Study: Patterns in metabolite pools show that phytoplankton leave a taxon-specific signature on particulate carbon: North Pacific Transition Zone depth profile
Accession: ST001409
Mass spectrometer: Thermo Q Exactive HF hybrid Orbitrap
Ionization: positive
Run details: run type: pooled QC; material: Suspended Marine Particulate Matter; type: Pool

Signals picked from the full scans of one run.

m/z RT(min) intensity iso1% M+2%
447.551 10.83 4.4e4 - -
185.140 10.83 4.1e4 - -
174.995 10.83 3.8e4 - -
184.968 10.83 3.3e4 - -
291.038 10.83 3.3e4 - -
418.054 10.84 4.8e4 - -
185.034 10.84 3.2e4 - -
472.556 10.86 2.0e5 - -
394.049 10.86 1.8e5 - -
873.574 10.86 1.7e5 - -
722.052 10.86 8.1e4 - -
602.017 10.86 5.6e4 - -
162.076 10.86 5.0e4 - -
448.550 10.86 3.6e4 - -
507.046 10.86 3.6e4 - -
187.127 10.86 3.1e4 - -
115.123 10.88 2.0e5 - -
551.561 10.88 2.0e5 - -
656.070 10.88 1.8e5 - -
449.049 10.88 1.6e5 - -
578.562 10.88 1.5e5 - -
505.048 10.88 1.2e5 - -
527.555 10.88 9.8e4 - -
556.554 10.88 9.1e4 - -
548.066 10.88 8.9e4 - -
161.063 10.88 8.4e4 - -
73.035 10.88 7.6e4 - -
415.558 10.88 6.6e4 - -
582.556 10.88 6.5e4 - -
451.046 10.88 4.2e4 - -
358.510 10.88 3.7e4 - -
827.060 10.88 3.1e4 - -
126.038 10.88 3.0e4 - -
819.073 10.89 1.9e5 - -
711.569 10.89 1.8e5 - -
610.056 10.89 1.8e5 - -
874.573 10.89 1.7e5 - -
821.070 10.89 1.6e5 - -
555.555 10.89 1.5e5 - -
611.054 10.89 1.5e5 - -
876.570 10.89 1.3e5 - -
470.558 10.89 1.3e5 - -
664.058 10.89 1.3e5 - -
740.566 10.89 1.2e5 - -
390.054 10.89 1.0e5 - -
498.058 10.89 1.0e5 - -
792.571 10.89 7.8e4 - -
576.565 10.89 5.9e4 - -
286.045 10.89 5.0e4 - -
609.556 10.89 4.1e4 - -
180.038 10.89 4.0e4 - -
766.069 10.89 3.2e4 - -
580.559 10.91 1.2e5 - -
523.561 10.91 6.7e4 - -
105.091 10.91 6.3e4 - -
737.571 10.91 6.2e4 - -
396.045 10.91 3.9e4 - -
473.554 10.92 1.8e5 - -
156.113 10.92 1.5e5 - -
879.065 10.92 1.3e5 73 -
524.559 10.92 1.2e5 - -
105.104 10.92 1.1e5 - -
452.045 10.92 1.1e5 - -
607.559 10.92 1.0e5 - -
605.562 10.92 9.8e4 - -
526.557 10.92 9.4e4 - -
420.051 10.92 5.8e4 - -
528.554 10.92 5.6e4 - -
599.022 10.92 5.4e4 - -
137.107 10.92 4.8e4 - -
284.048 10.92 4.5e4 - -
613.052 10.92 3.9e4 - -
111.039 10.92 3.9e4 - -
180.073 10.92 3.6e4 - -
196.067 10.92 3.4e4 - -
367.547 10.94 1.9e5 - -
60.082 10.94 1.9e5 - -
73.077 10.94 1.5e5 - -
817.077 10.94 1.5e5 - -
716.562 10.94 1.4e5 - -
823.067 10.94 1.4e5 - -
577.563 10.94 1.2e5 - -
871.577 10.94 1.2e5 - -
717.561 10.94 1.1e5 - -
606.561 10.94 1.1e5 - -
760.028 10.94 8.8e4 60 71
269.125 10.94 8.5e4 - -
738.570 10.94 8.2e4 - -
183.161 10.94 7.5e4 - -
725.050 10.94 7.4e4 - -
475.551 10.94 7.2e4 - -
742.563 10.94 7.0e4 - -
793.570 10.94 6.2e4 - -
709.572 10.94 6.2e4 - -
446.553 10.94 5.8e4 - -
124.112 10.94 5.6e4 - -
227.524 10.94 5.5e4 - -
445.554 10.94 5.4e4 - -
601.070 10.94 5.4e4 - -
763.024 10.94 5.0e4 - -
254.197 10.94 4.7e4 - -
136.022 10.94 4.7e4 - -
758.031 10.94 4.6e4 - -
557.552 10.94 4.1e4 - -
663.058 10.94 3.5e4 - -
174.004 10.94 3.0e4 - -
71.038 10.95 2.0e5 - -
289.041 10.95 1.8e5 - -
579.560 10.95 1.6e5 - -
397.044 10.95 1.3e5 - -
120.066 10.95 1.2e5 - -
581.557 10.95 1.1e5 - -
422.548 10.95 1.1e5 35 -
368.546 10.95 1.1e5 - -
232.044 10.95 1.1e5 - -
230.150 10.95 8.1e4 - -
602.068 10.95 7.5e4 - -
502.052 10.95 7.2e4 - -
234.041 10.95 6.9e4 - -
153.984 10.95 6.0e4 - -
604.564 10.95 5.2e4 - -
84.058 10.95 5.2e4 - -
469.560 10.95 4.9e4 - -
421.049 10.95 4.5e4 - -
365.051 10.95 4.2e4 - -
158.081 10.95 3.9e4 - -
346.038 10.95 3.8e4 - -
603.566 10.95 3.2e4 - -
201.123 10.97 1.2e5 - -
138.103 10.97 1.0e5 - -
172.991 10.97 9.6e4 - -
168.954 10.97 7.2e4 - -
90.061 10.97 5.7e4 - -
654.072 10.97 4.9e4 - -
343.042 10.97 4.5e4 - -
661.062 10.97 4.3e4 - -
102.055 10.97 3.8e4 - -
325.967 10.97 3.5e4 - -
211.979 10.97 3.1e4 - -
715.564 10.99 2.1e5 - -
128.118 10.99 2.0e5 - -
550.562 10.99 1.7e5 - -
872.576 10.99 1.7e5 - -
869.081 10.99 1.6e5 - -
739.568 10.99 1.4e5 - -
88.064 10.99 1.3e5 - -
170.010 10.99 1.3e5 - -
155.029 10.99 1.3e5 - -
314.544 10.99 1.2e5 - -
134.118 10.99 9.5e4 - -
741.565 10.99 9.4e4 - -
710.571 10.99 8.8e4 - -
608.559 10.99 8.1e4 - -
601.018 10.99 7.9e4 - -
825.064 10.99 7.6e4 - -
877.568 10.99 7.5e4 70 -
600.020 10.99 7.4e4 - -
127.123 10.99 6.6e4 - -
759.030 10.99 5.2e4 - -
362.555 10.99 5.1e4 - -
684.569 10.99 5.1e4 - -
141.102 10.99 4.0e4 - -
219.960 11.00 1.8e5 - -
217.963 11.00 9.9e4 - -
117.103 11.00 7.6e4 - -
86.097 11.00 7.1e4 - -
234.990 11.00 5.0e4 - -
549.564 11.00 4.8e4 - -
260.987 11.00 4.7e4 - -
182.970 11.00 3.3e4 - -
183.984 11.02 2.2e5 - -
181.986 11.02 1.6e5 - -
166.957 11.02 1.6e5 - -
164.960 11.02 1.6e5 - -
94.546 11.02 1.5e5 - -
170.994 11.02 1.5e5 - -
209.981 11.02 1.4e5 - -
211.984 11.02 1.3e5 - -
221.957 11.02 1.1e5 - -
172.007 11.02 9.6e4 - -
82.066 11.02 6.8e4 - -
185.981 11.02 6.8e4 - -
236.987 11.02 6.7e4 - -
598.023 11.02 5.7e4 - -
603.015 11.02 3.9e4 - -
100.087 11.02 3.7e4 - -
184.968 11.02 3.4e4 - -
209.987 11.03 1.6e5 - -
164.128 11.03 1.6e5 - -
115.087 11.03 1.1e5 - -
158.981 11.03 8.7e4 - -
156.978 11.03 7.1e4 - -
287.932 11.05 1.7e5 - -
291.926 11.05 1.6e5 - -
277.953 11.05 6.6e4 - -
301.906 11.05 6.5e4 - -
168.961 11.05 5.5e4 - -
204.053 11.05 4.2e4 - -
249.185 11.05 3.5e4 - -
159.017 11.06 2.2e5 - -
186.028 11.06 1.9e5 - -
257.990 11.06 1.4e5 - -
269.105 11.06 1.4e5 - -
185.031 11.06 1.4e5 - -
259.987 11.06 1.3e5 - -
161.014 11.06 9.4e4 - -
158.129 11.06 8.3e4 - -
197.096 11.06 7.7e4 - -
198.965 11.06 6.9e4 - -
194.078 11.06 6.6e4 - -
161.033 11.06 5.7e4 - -
429.137 11.06 5.0e4 - -
447.692 11.06 3.3e4 - -
248.113 11.06 3.2e4 - -
133.074 11.08 2.0e5 - -
198.997 11.08 1.8e5 22 56
242.021 11.08 1.4e5 - -
131.082 11.08 1.4e5 - -
114.067 11.08 1.2e5 - -
214.975 11.08 7.8e4 - -
250.129 11.08 6.9e4 - -
183.161 11.08 6.3e4 - -
286.977 11.08 6.2e4 - -
241.025 11.08 4.8e4 - -
210.076 11.08 4.7e4 - -
144.102 11.08 4.4e4 - -
196.145 11.08 4.0e4 - -
100.051 11.08 3.9e4 - -
94.113 11.08 3.7e4 - -
145.001 11.08 3.6e4 - -
187.108 11.08 3.3e4 - -
151.087 11.09 1.4e5 - -
116.082 11.09 6.3e4 - -
60.056 11.09 4.4e4 - -
130.134 11.09 4.3e4 - -
60.058 11.09 3.6e4 - -
174.124 11.09 3.6e4 - -
170.140 11.11 1.0e5 - -
242.115 11.11 5.1e4 - -
148.106 11.11 4.0e4 - -
398.968 11.11 3.8e4 - -
136.062 11.11 3.4e4 - -
104.082 11.11 3.2e4 - -
93.045 11.11 3.0e4 - -
135.048 11.13 2.0e5 - -
148.043 11.13 1.9e5 - -
159.077 11.13 1.9e5 - -
190.108 11.13 1.4e5 - -
167.049 11.13 1.2e5 - -
194.056 11.13 1.0e5 - -
171.124 11.13 8.0e4 - -
170.129 11.13 6.6e4 - -
153.114 11.13 6.1e4 - -
228.123 11.13 4.9e4 - -
376.014 11.13 4.1e4 - -
148.004 11.13 3.7e4 - -
169.108 11.13 3.6e4 - -
152.039 11.13 3.3e4 - -
216.972 11.13 3.1e4 - -
167.061 11.13 3.0e4 - -
88.087 11.14 1.5e5 - -
288.035 11.14 7.0e4 - -
195.049 11.14 6.5e4 - -
189.114 11.14 5.2e4 - -
270.148 11.14 3.7e4 - -
190.098 11.14 3.4e4 - -
145.076 11.14 3.0e4 - -
76.076 11.17 2.0e5 - -
130.047 11.17 1.4e5 - -
158.077 11.17 6.4e4 - -
155.107 11.17 3.3e4 - -
129.066 11.19 1.9e5 - -
214.100 11.19 1.3e5 - -
321.106 11.19 5.6e4 - -
184.073 11.19 5.3e4 - -
189.018 11.19 4.0e4 - -
121.076 11.20 3.1e4 - -
384.221 11.20 3.0e4 - -
175.087 11.22 3.5e4 - -
110.027 11.23 6.4e4 - -
220.118 11.25 6.4e4 - -
124.004 11.25 3.5e4 - -
213.094 11.26 7.6e4 - -
216.124 11.26 3.5e4 - -
137.063 11.26 3.5e4 - -
195.077 11.26 3.4e4 - -
91.095 11.26 3.2e4 - -
126.055 11.26 3.1e4 - -
132.066 11.28 1.2e5 - -
195.069 11.28 8.0e4 - -
160.097 11.28 5.9e4 - -
187.127 11.28 4.9e4 - -
275.124 11.29 1.7e5 - -
194.103 11.29 6.2e4 - -
91.030 11.29 4.4e4 - -
96.081 11.29 3.3e4 - -
184.108 11.31 4.6e4 - -
138.091 11.31 3.5e4 - -
147.113 11.33 5.2e4 - -
72.045 11.33 4.4e4 - -
202.108 11.33 3.4e4 - -
238.989 11.34 6.7e4 - -
167.062 11.34 3.3e4 - -
356.938 11.34 3.1e4 - -
124.112 11.34 3.0e4 - -
168.069 11.36 9.7e4 - -
333.027 11.36 3.3e4 - -
275.072 11.37 1.1e5 - -
100.087 11.37 3.0e4 - -
296.046 11.39 2.1e5 - -
167.082 11.39 5.9e4 - -
198.124 11.39 5.3e4 - -
140.047 11.39 4.9e4 - -
141.066 11.39 4.3e4 - -
169.046 11.39 3.9e4 - -
137.082 11.39 3.2e4 - -
499.952 11.39 3.2e4 - -
216.972 11.39 3.2e4 - -
333.081 11.39 3.2e4 - -
543.942 11.39 3.0e4 - -
135.048 11.40 1.5e5 - -
498.950 11.40 3.6e4 - -
397.972 11.40 3.5e4 - -
94.546 11.42 1.8e5 - -
206.103 11.42 1.0e5 - -
285.030 11.43 5.6e4 - -
192.069 11.43 4.9e4 - -
152.071 11.43 3.5e4 - -
146.093 11.45 1.1e5 - -
168.077 11.45 5.2e4 - -
178.098 11.45 4.3e4 - -
353.207 11.45 3.8e4 - -
153.066 11.45 3.0e4 - -
120.102 11.46 4.6e4 - -
105.954 11.48 7.3e4 - -
246.134 11.48 3.7e4 - -
223.987 11.48 3.2e4 - -
227.522 11.48 3.1e4 - -
116.071 11.49 6.6e4 - -
365.207 11.49 5.4e4 - -
114.055 11.49 3.0e4 - -
275.091 11.51 2.0e5 - -
239.139 11.51 1.5e5 - -
171.076 11.51 1.1e5 - -
129.077 11.51 5.0e4 - -
210.072 11.51 4.4e4 - -
384.221 11.51 4.0e4 - -
348.070 11.51 3.6e4 - -
164.118 11.51 3.1e4 - -
277.088 11.54 3.7e4 - -
95.049 11.56 3.4e4 - -
383.218 11.57 1.4e5 - -
94.546 11.59 1.8e5 - -
205.109 11.59 3.2e4 - -
117.147 11.60 9.4e4 - -
373.093 11.60 5.8e4 - -
144.077 11.60 5.0e4 - -
139.050 11.60 4.5e4 - -
213.094 11.62 6.6e4 - -
169.097 11.62 3.1e4 - -
413.110 11.63 3.1e4 - -
377.133 11.65 1.4e5 - -
371.187 11.65 1.0e5 - -
360.150 11.65 9.4e4 - -
111.067 11.65 8.0e4 - -
202.108 11.65 5.4e4 - -
162.103 11.65 4.3e4 - -
195.122 11.65 4.0e4 - -
337.153 11.65 4.0e4 - -
491.224 11.65 3.7e4 - -
102.046 11.65 3.6e4 - -
564.130 11.65 3.3e4 - -
332.076 11.66 3.0e4 - -
102.067 11.68 2.2e5 - -
156.991 11.68 1.8e5 - -
106.087 11.68 1.7e5 - -
179.074 11.68 1.7e5 - -
400.244 11.68 1.7e5 - -
172.116 11.68 1.4e5 - -
75.056 11.68 1.4e5 - -
128.082 11.68 1.3e5 - -
377.146 11.68 1.3e5 - -
258.110 11.68 1.1e5 - -
89.071 11.68 1.1e5 - -
196.007 11.68 6.3e4 - -
103.051 11.68 5.3e4 - -
210.087 11.68 5.2e4 - -
133.105 11.68 5.1e4 - -
313.143 11.68 4.5e4 - -
145.097 11.68 4.5e4 - -
141.102 11.68 3.8e4 - -
159.077 11.68 3.3e4 - -
184.108 11.68 3.3e4 - -
82.066 11.68 3.2e4 - -
175.087 11.68 3.2e4 - -
108.058 11.68 3.2e4 - -
282.118 11.69 1.0e5 - -
204.123 11.69 5.9e4 - -
128.071 11.69 4.5e4 - -
313.044 11.69 3.6e4 - -
